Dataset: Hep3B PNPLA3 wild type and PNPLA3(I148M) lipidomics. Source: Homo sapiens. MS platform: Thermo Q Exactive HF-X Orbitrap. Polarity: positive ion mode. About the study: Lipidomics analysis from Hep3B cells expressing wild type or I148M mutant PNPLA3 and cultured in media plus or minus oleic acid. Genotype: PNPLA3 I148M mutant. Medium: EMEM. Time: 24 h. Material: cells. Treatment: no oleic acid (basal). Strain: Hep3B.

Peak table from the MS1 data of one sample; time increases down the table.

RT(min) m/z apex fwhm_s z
11.15 1448.0691 6.2e6 10 1
11.15 863.5622 3.1e6 9 1
11.15 908.6284 1.9e6 5 -
11.15 1595.1110 1.8e6 5 -
11.15 302.7870 1.2e6 7 -
11.17 1569.0929 3.4e6 6 1
11.17 1430.0202 3.1e6 9 1
11.17 830.5690 2.9e6 6 -
11.17 862.5578 2.1e6 4 -
11.17 792.5888 1.6e6 10 -
11.18 651.5347 4.8e6 10 -
11.18 1476.0847 2.0e6 10 -
11.18 732.9194 1.9e6 7 -
11.18 717.5852 1.5e6 6 -
11.18 681.6524 1.5e6 7 -
11.18 614.4831 1.4e6 7 -
11.18 745.5588 1.2e6 7 -
11.21 842.5694 4.4e6 6 1
11.21 1432.0300 2.4e6 6 -
11.21 1574.1130 1.8e6 15 -
11.23 1548.0992 6.4e6 11 1
11.23 1576.0546 4.6e6 6 1
11.23 506.4931 2.6e6 5 -
11.23 524.5034 2.1e6 7 -
11.24 1603.0791 2.0e6 19 1
11.24 741.4483 2.0e6 4 -
11.25 1575.1166 1.9e6 10 -
11.27 734.6615 2.1e6 6 -
11.28 1602.0752 1.8e6 9 -
11.28 789.5211 1.7e6 7 -
11.28 313.2734 1.2e6 13 -
11.28 1502.0296 8.4e5 5 -
11.30 302.7945 1.2e6 22 -
11.31 1627.0791 4.5e6 6 1
11.31 1528.0533 1.5e6 10 -
11.31 861.6200 1.2e6 7 -
11.33 1619.1081 1.8e6 7 1
11.33 759.1917 1.2e6 4 -
11.34 551.5032 7.1e6 7 1
11.34 778.5377 3.3e6 12 -
11.34 910.5490 1.6e6 4 -
11.35 1645.1268 7.0e6 7 1
11.35 1791.1500 2.7e6 5 1
11.35 772.7781 1.7e6 7 -
11.35 341.3048 1.6e6 6 -
11.37 766.4723 3.0e6 4 -
11.37 1529.0604 2.1e6 11 -
11.37 1509.0969 1.6e6 4 -
11.37 758.3955 1.5e6 11 -
11.38 788.5186 3.4e6 10 -
11.38 909.5453 3.4e6 7 -
11.38 1515.0658 2.7e6 5 -
11.38 779.5414 1.6e6 11 -
11.38 758.7418 1.5e6 6 -
11.38 850.5598 1.4e6 12 -
11.40 758.4647 3.6e6 16 -
11.40 758.6971 2.7e6 9 -
11.40 1671.1410 1.6e6 5 -
11.40 1559.0926 1.5e6 5 -
11.41 1550.1142 4.7e6 11 1
11.41 758.6729 4.4e6 14 -
11.41 1568.1563 2.4e6 22 -
11.43 930.6066 7.2e6 5 1
11.43 752.5013 5.6e6 15 -
11.43 764.7119 5.6e6 17 -
11.43 750.5351 4.0e6 11 -
11.43 1507.0899 3.2e6 6 1
11.43 765.7284 2.8e6 18 -
11.43 753.4888 2.4e6 29 -
11.43 913.5794 2.0e6 5 -
11.43 758.1721 1.6e6 8 -
11.43 683.6091 1.3e6 19 -
11.43 736.5835 1.3e6 6 -
11.44 653.5494 3.7e6 7 1
11.44 1522.0855 9.5e5 6 -
11.46 789.5475 2.4e6 11 -
11.46 1569.1657 2.1e6 13 -
11.46 1576.1285 1.6e6 4 -
11.46 652.5380 1.3e6 4 -
11.47 214.3937 2.0e6 4 -
11.47 733.5935 1.2e6 11 -
11.47 656.5239 1.2e6 10 -
11.49 738.5048 3.6e6 7 -
11.49 1432.0359 3.0e6 6 1
11.49 796.5248 2.4e6 19 -
11.49 757.5562 1.5e6 21 -
11.49 667.6132 1.2e6 14 -
11.49 584.4726 1.0e6 17 -
11.49 678.5084 7.3e5 8 -
11.50 784.6692 2.6e6 13 -
11.50 790.5754 2.2e6 11 -
11.50 282.2790 1.1e6 15 -
11.50 722.1601 8.4e5 3 -
11.50 1539.1162 7.9e5 10 -
11.52 723.5116 3.3e6 20 1
11.52 1458.0539 3.0e6 9 1
11.52 861.6198 1.0e6 10 -
11.52 783.5302 1.0e6 10 -
11.52 684.6117 6.2e5 12 -
11.53 1501.1028 5.8e6 12 1
